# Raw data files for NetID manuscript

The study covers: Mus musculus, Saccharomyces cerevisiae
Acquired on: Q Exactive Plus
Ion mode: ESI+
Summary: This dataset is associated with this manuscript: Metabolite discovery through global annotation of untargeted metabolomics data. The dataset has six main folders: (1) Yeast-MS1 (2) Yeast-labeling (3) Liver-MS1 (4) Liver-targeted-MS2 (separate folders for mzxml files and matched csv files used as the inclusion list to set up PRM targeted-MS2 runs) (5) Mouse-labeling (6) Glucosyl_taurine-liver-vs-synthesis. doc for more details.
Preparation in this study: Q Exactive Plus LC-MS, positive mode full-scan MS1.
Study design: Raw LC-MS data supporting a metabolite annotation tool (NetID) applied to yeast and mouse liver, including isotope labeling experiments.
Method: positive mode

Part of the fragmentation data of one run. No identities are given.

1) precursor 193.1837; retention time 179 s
strong (>30%): 95.0855 105.0699 107.0855 109.1012 115.9640 119.0855 123.0804 123.1168 133.1011 133.9746 134.0811 135.0803 147.1167 151.1116 156.9906 175.1116 175.1480
medium (5-30%): 69.0699 81.0699 83.0603 91.0542 93.0699 97.0647 109.0648 111.0440 121.1011 133.0647 135.1167 137.0961 147.0804 151.0752 157.1011 165.0909 165.1273 175.0752 184.0013

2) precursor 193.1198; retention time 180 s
strong (>30%): 107.0855 109.1012 115.9641 119.0855 133.1011 133.9746 134.0811 135.0804 147.1167 151.1117 156.9906 175.1116 175.1480 193.1222
medium (5-30%): 69.0699 81.0699 83.0603 91.0542 93.0699 95.0855 97.0648 105.0699 109.0648 115.0542 121.1011 123.0804 123.1168 133.0648 135.1167 137.0961 147.0804 151.0753 165.0909 165.1273 184.0014 193.1182

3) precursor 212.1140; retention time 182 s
strong (>30%): 58.0654 168.1024
medium (5-30%): 57.0701 69.0699 81.0698 83.0855 91.0542 95.0855 100.1120 108.0807 120.0807 120.1114 123.0804 130.1226 139.0754 151.1253 152.0708 152.1033 152.1065 152.1149 166.0862 167.0703 169.1057 180.0934 184.0967 188.8899 194.0809 194.1176 194.1539 194.1904
weak (<5%): 55.0545 67.0543 107.0855 113.0597 114.0914 153.0658

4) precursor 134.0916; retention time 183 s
strong (>30%): 81.0698 86.0964 87.0738 107.0603
medium (5-30%): 72.0807 79.0542 80.0494 87.0818 91.0541 92.0574 93.0446 98.0963 106.0651 106.0732 107.0854 116.1070

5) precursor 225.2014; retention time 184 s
strong (>30%): 95.0855 109.1012 119.0855 121.1011 123.0804 132.0443 135.0804 137.0961 163.0752 165.0909 179.1065 180.1017 208.0966
medium (5-30%): 69.0335 69.0699 81.0698 83.0854 90.1098 93.0699 97.0648 99.0440 100.1120 107.0854 109.0648 111.0440 113.0597 123.1168 133.1011 147.0804 155.1065 161.0960 161.1323 167.0702 207.1017 207.1378 207.1492

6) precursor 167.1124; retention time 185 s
strong (>30%): 107.0855 121.1011 167.1095
medium (5-30%): 67.0543 69.0447 79.0542 81.0699 93.0699 95.0855 97.0648 107.0491 109.0648 111.0440 111.0804 115.9640 121.0648 122.0712 122.0964 123.0804 123.1167 124.0869 125.0597 125.0903 125.0961 139.0753 139.0976 139.1117 139.1229 149.0232 149.0264 149.0596 149.0709 149.0960 149.1073
weak (<5%): 69.0699 150.0660

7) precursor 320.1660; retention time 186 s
strong (>30%): 58.0654 62.0513 91.0542 228.2319 302.3548
medium (5-30%): 69.0699 72.0710 74.0866 87.0900 89.1056 102.1090 117.1279 136.1120 154.0862 182.0811 183.1743 212.2371 271.3409 274.2243 284.3443
weak (<5%): 59.0679 61.0835 83.0855 92.0575 96.9952 97.1012 104.1246 109.0648 109.1012 126.0913 141.0784 182.1174 256.2135 256.3219 272.2852 320.1706

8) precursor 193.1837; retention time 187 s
strong (>30%): 69.0699 95.0855 105.0698 107.0855 109.1011 115.9640 119.0855 123.0804 123.1167 132.0669 133.1011 133.9745 134.0811 135.0803 144.0943 147.0803 147.1167 151.1116 156.9905 165.1273 175.1115
medium (5-30%): 59.0494 81.0699 83.0603 87.0737 91.0542 93.0699 97.0648 109.0648 133.0647 151.0752 165.0908 175.0752 175.1481 175.1522

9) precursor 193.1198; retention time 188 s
strong (>30%): 69.0699 97.0648 115.9640 119.0855 132.0669 133.1011 133.9745 134.0811 135.0803 144.0943 147.1167 151.1116 156.9905 175.1116 175.1522 193.1182 193.1224
medium (5-30%): 63.0175 81.0699 83.0603 87.0738 91.0542 93.0698 95.0854 105.0698 107.0854 109.0648 109.1011 123.0804 123.1167 147.0803 151.0752 165.0909 165.1273 175.1481 176.1068

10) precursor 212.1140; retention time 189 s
strong (>30%): 58.0654 69.0699 76.0942 81.0699 83.0855 91.0542 95.0855 108.0807 112.0756 120.0808 123.0803 130.1226 149.1325 166.0861 166.1589 167.0702 168.1024 184.0967 188.9880 194.0811 194.1175 194.1539
medium (5-30%): 67.0543 93.0699 97.0648 100.0756 107.0855 109.1012 111.0804 124.0757 138.0913 139.0752 152.1070 154.0861 155.0701 167.1429

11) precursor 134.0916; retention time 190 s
strong (>30%): 81.0699 86.0964 107.0603
medium (5-30%): 72.0807 79.0542 80.0494 87.0738 87.0819 93.0447 106.0651 116.1070
weak (<5%): 70.0651 88.0756 98.0964 111.0107

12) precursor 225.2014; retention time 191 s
strong (>30%): 135.0804 163.0752 180.1017 208.0967
medium (5-30%): 69.0335 69.0699 84.0807 86.0600 87.0634 91.0542 93.0698 95.0855 96.9952 100.1120 104.0706 107.0855 109.1012 119.0855 121.0648 122.0811 123.0803 125.0709 137.0960 151.0753 152.1069 155.1066 162.0912 165.0908 176.9692 179.0703 179.1066 197.1283 201.9294 202.0134 207.1126 207.1492

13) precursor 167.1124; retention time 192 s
strong (>30%): 167.1095
medium (5-30%): 79.0542 81.0698 90.0734 93.0699 95.0855 97.0648 107.0855 109.0648 111.0804 121.0648 121.0760 121.1011 122.0712 122.0963 123.1168 124.0869 125.0597 125.0709 125.0821 125.0960 139.0753 139.0865 139.0976 139.1116 149.0232 149.0264 149.0709 149.0961 149.1072 150.0660
weak (<5%): 69.0447 81.0447 102.9563 111.0440 125.0902

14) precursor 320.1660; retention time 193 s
strong (>30%): 58.0654 91.0542 154.0861 182.0810 228.2319
medium (5-30%): 62.0513 69.0699 83.0854 96.9951 102.1090 109.0648 126.0914 128.9534 136.1120 137.0596 141.0784 212.2371 302.3547 320.1700
weak (<5%): 57.0701 72.0709 81.0699 84.0807 87.0900 93.0699 97.1011 127.0753 136.0756 155.0702 182.1174 183.0653 183.0843 183.1741 205.0524 233.0472 284.3439

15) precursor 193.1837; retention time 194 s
strong (>30%): 115.9640 133.9745 134.0811
medium (5-30%): 59.0493 69.0699 83.0603 89.0709 95.0855 97.0648 101.0709 105.0699 107.0855 109.1012 111.0553 115.0542 116.0706 119.0855 123.1167 124.0869 133.1011 135.0804 144.0944 147.1167 148.0869 151.1116 156.9906 157.0977 157.1416 165.1133 175.0419 175.1080 175.1117 175.1480 175.1521

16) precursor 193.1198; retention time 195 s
strong (>30%): 115.9640 133.9746 134.0811 175.1521 193.1182
medium (5-30%): 69.0699 81.0699 83.0603 95.0855 96.9952 97.0648 101.0709 107.0855 109.1012 115.0542 116.0705 119.0855 123.0804 123.1167 124.0869 133.1011 135.0804 144.0944 147.0804 147.1167 148.0868 151.1117 156.9905 157.0977 165.1134 168.0079 169.9858 175.0420 175.1117 175.1481 193.1223

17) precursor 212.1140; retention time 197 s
strong (>30%): 58.0654 91.0542 108.0807 130.1226 166.0862 167.0702 168.1024 174.9723 184.0967 188.9880 194.0813 194.1176
medium (5-30%): 55.0545 67.0543 69.0699 76.0941 81.0698 83.0854 95.0855 109.1011 110.0712 112.0756 120.0807 121.0647 123.0803 124.0757 138.0912 139.0753 152.1068 153.0545 154.0862 155.0701 166.1589 194.1539 203.0235 212.1174

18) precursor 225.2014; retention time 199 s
strong (>30%): 163.0752 180.1017 208.0967
medium (5-30%): 69.0335 81.0699 83.0603 83.0854 84.0807 86.0600 87.0634 95.0855 96.9951 100.1120 104.0706 107.0855 109.0647 109.1012 119.0855 122.0811 123.0803 124.0869 125.0709 135.0803 137.0960 147.0804 152.1069 155.1065 161.0959 162.0912 165.0909 176.9691 179.1065 197.1284 201.9295 202.0134 207.1126

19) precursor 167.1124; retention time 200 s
strong (>30%): 167.1095
medium (5-30%): 93.0699 95.0855 97.0648 107.0855 109.0648 121.0647 121.0760 121.1011 122.0712 122.0963 124.0869 125.0709 125.0961 139.0753 139.0976 149.0232 149.0709 149.0960 150.0660
weak (<5%): 79.0542 81.0447 81.0698 90.0734 102.9562 111.0804 123.0804 123.1168 125.0597 125.0821 133.9746 139.0501 139.0864 139.0951 149.0264 149.1072

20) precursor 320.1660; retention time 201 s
strong (>30%): 58.0654 91.0542 182.0811 228.2320
medium (5-30%): 62.0513 69.0699 83.0855 109.0648 136.1121 154.0862 212.2372 302.3551
weak (<5%): 81.0699 96.9951 97.1012 126.0913 128.9534 137.0596 141.0784 182.1174 183.0845 183.1743 205.0526 271.3410 302.1054 320.1697

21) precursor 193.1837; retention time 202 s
strong (>30%): 83.0603 115.9640 133.9746 134.0811
medium (5-30%): 69.0699 89.0709 95.0603 95.0854 97.0648 101.0709 105.0699 107.0854 109.1011 115.0542 116.0706 119.0855 122.0713 133.1011 135.0804 135.1167 144.0943 147.1167 148.0868 151.1116 156.9905 165.1133 168.0079 169.9857 175.0863 175.1079 175.1117 175.1480 175.1521 176.0818

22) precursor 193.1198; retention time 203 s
strong (>30%): 115.9641 133.9746 134.0811 193.1182
medium (5-30%): 69.0699 72.0807 81.0699 83.0603 95.0855 97.0648 99.0997 101.0709 107.0854 109.1012 115.0542 116.0705 119.0855 122.0712 133.1011 135.0804 144.0944 147.1167 148.0869 151.1117 156.9906 157.1416 165.1134 168.0079 169.9857 170.0235 175.0420 175.1081 175.1117 175.1481 175.1521 184.0015

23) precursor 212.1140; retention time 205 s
strong (>30%): 58.0654 91.0542 108.0807 130.1226 166.0861 188.9879
medium (5-30%): 57.0701 67.0542 72.0807 76.0941 81.0698 83.0854 93.0698 95.0855 110.0713 110.0963 112.0755 113.0597 114.0913 120.0807 123.0802 124.0869 139.0753 152.0705 152.1069 153.0656 154.0861 166.0973 167.0702 168.1024 174.9724 184.0966 194.0811 194.1176 194.1537 212.1129

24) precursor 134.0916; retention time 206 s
strong (>30%): 81.0698 86.0963 87.0737 107.0603
medium (5-30%): 72.0808 74.0599 79.0542 80.0494 87.0818 90.0913 93.0447 98.0964 106.0651 116.1069
weak (<5%): 111.0107

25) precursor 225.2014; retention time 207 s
strong (>30%): 100.1120 135.0803 163.0752 180.1018 208.0966
medium (5-30%): 69.0335 69.0698 83.0603 83.0855 84.0443 86.0600 87.0633 95.0855 96.9951 97.0647 104.0706 107.0854 109.1011 111.0804 119.0855 123.0803 124.0869 125.0709 137.0961 147.0803 151.0753 155.1064 176.9690 179.1065 197.1284 201.9293 202.0134 207.1127 207.1332 207.1490
weak (<5%): 122.0812

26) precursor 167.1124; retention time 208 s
strong (>30%): 167.1095
medium (5-30%): 90.0734 93.0698 97.0648 107.0855 109.0648 121.0648 121.1011 122.0712 122.0964 124.0869 139.0952 139.0977 149.0233 149.0709 149.0960
weak (<5%): 69.0448 81.0447 81.0698 95.0855 102.9561 108.0807 113.9520 121.0759 125.0597 125.0709 125.0902 125.0961 125.9722 133.9746 139.0753 139.0864 139.1229 149.0264 149.1071 150.0661

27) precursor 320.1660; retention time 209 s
strong (>30%): 58.0654 91.0542 228.2319
medium (5-30%): 62.0513 136.1120 154.0861 182.0811 183.1742 212.2370 302.3548
weak (<5%): 69.0699 81.0699 83.0855 97.1011 137.0597 141.0784 210.2214

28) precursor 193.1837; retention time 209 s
strong (>30%): 83.0603 115.9640 133.9745 134.0811 156.9905 175.1521
medium (5-30%): 59.0493 69.0699 81.0699 88.0756 95.0604 95.0855 97.0648 107.0856 109.1012 111.0552 115.0542 116.0706 119.0855 123.0804 133.1011 144.0943 147.1167 148.0867 151.1116 157.0977 165.1134 168.0080 169.9857 175.0694 175.1080 175.1117 175.1480 176.0816 184.0014

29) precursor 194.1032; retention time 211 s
strong (>30%): 91.0542 102.0549 135.0440 149.0596 166.0862 176.1069 194.1025
medium (5-30%): 58.0654 70.0651 72.0807 74.0600 83.0603 90.0550 95.0603 95.0855 109.0635 110.0712 112.0756 118.0318 121.0590 122.0712 133.9746 134.0712 136.0757 148.0756 148.0967 152.0817 152.1068 166.0610 166.0974 166.1589 176.0702 176.0818 176.0919 176.1432 177.1021

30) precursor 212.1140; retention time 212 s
strong (>30%): 58.0654
medium (5-30%): 55.0545 69.0699 76.0942 83.0855 91.0542 93.0698 95.0854 97.0647 100.0757 108.0807 112.0757 114.0913 120.0807 121.0648 123.0804 130.1226 139.0753 152.0704 152.1068 153.0545 153.0659 154.0861 166.0861 166.1227 166.1590 167.0701 174.9724 184.0967 188.9880 194.0811 194.1175 194.1540 212.1131 212.1176
weak (<5%): 170.0924

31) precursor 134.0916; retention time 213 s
strong (>30%): 81.0698 86.0964 87.0737 107.0603
medium (5-30%): 72.0807 74.0600 79.0541 80.0494 87.0819 93.0447 98.0963 106.0650 116.1069

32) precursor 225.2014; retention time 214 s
strong (>30%): 100.1120 163.0752 180.1017 208.0966
medium (5-30%): 57.0701 67.0542 69.0335 81.0698 83.0603 83.0854 84.0443 84.0807 85.0647 86.0599 95.0854 104.0705 105.0334 107.0855 109.0647 109.1013 119.0854 121.0647 123.1167 124.0869 125.0709 135.0803 137.0961 143.1177 152.1069 155.1066 165.0908 169.0258 174.9723 201.9293 202.0134 207.1127

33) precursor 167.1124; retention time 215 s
strong (>30%): 167.1095
medium (5-30%): 90.0734 93.0699 107.0855 109.0648 121.1012 122.0713 122.0964 124.0869 139.0976 149.0234 149.0709 149.0961
weak (<5%): 67.0543 69.0448 81.0447 81.0699 95.0855 97.0648 102.9562 113.9520 115.9640 121.0648 121.0760 123.0805 124.1120 125.0709 125.0820 125.0902 125.0961 125.9722 133.9746 139.0753 139.0952 139.1229 150.0659

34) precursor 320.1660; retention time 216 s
strong (>30%): 58.0654 91.0542 228.2320
medium (5-30%): 136.1120 154.0862 182.0811 212.2371
weak (<5%): 62.0513 69.0699 83.0855 97.1012 141.0784 183.1742 302.3549

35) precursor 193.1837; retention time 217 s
strong (>30%): 115.9640 133.9746 134.0811 156.9905 175.1521
medium (5-30%): 69.0699 81.0698 83.0603 88.0757 91.0542 95.0855 97.0648 99.0997 105.0699 107.0855 109.1012 115.0543 119.0856 122.0712 123.1166 131.0977 133.1011 135.0804 147.1167 148.0868 151.1117 157.1415 165.1133 168.0079 169.9858 175.0694 175.1081 175.1117 175.1481 184.0014

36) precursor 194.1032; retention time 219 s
strong (>30%): 91.0542 135.0439 149.0596 166.0862 176.1069 194.1025
medium (5-30%): 58.0653 67.0543 70.0651 72.0807 83.0603 90.0549 93.0698 95.0603 95.0854 102.0549 110.0712 112.0756 115.9640 118.0317 122.0712 124.0868 133.9745 134.0712 138.0912 138.9926 148.0967 148.1119 152.0817 152.1068 166.0610 166.0973 166.1589 176.0701 176.0817 177.1020

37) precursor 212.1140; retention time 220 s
strong (>30%): 58.0654
medium (5-30%): 69.0699 72.0443 72.0807 83.0855 91.0542 95.0855 108.0808 112.0755 114.0913 120.0807 123.0804 130.1226 139.0753 152.1069 153.0656 166.0861 166.0973 167.0699 174.9724 184.0966 188.8899 188.9879 194.0811 194.1174 194.1539
weak (<5%): 57.0701 81.0698 85.0647 110.0712 113.0596 152.0704 153.0909 166.1589 170.1173 179.8895

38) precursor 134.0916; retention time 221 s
strong (>30%): 81.0699 86.0964 87.0738
medium (5-30%): 72.0808 79.0542 80.0494 87.0819 93.0446 98.0963 106.0651 107.0603 116.1069
weak (<5%): 70.0652 70.9588 74.0599 88.0757 106.0731

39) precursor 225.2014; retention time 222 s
strong (>30%): 100.1120 135.0804 163.0752 180.1017 208.0967
medium (5-30%): 55.0545 57.0701 69.0699 81.0698 83.0603 83.0855 85.0647 86.0600 91.1131 95.0855 97.1012 99.0804 105.0334 107.0855 109.0647 109.1011 113.0960 121.0647 123.1168 124.0869 125.0709 133.1010 137.0961 139.9146 155.1065 165.0911 197.1283 201.9294 202.0133 207.1126 207.1380

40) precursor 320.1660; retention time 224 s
strong (>30%): 58.0654 91.0542 228.2319
medium (5-30%): 136.1120 182.0811 212.2372
weak (<5%): 69.0699 83.0855 97.1012 141.0785 154.0862 183.1743
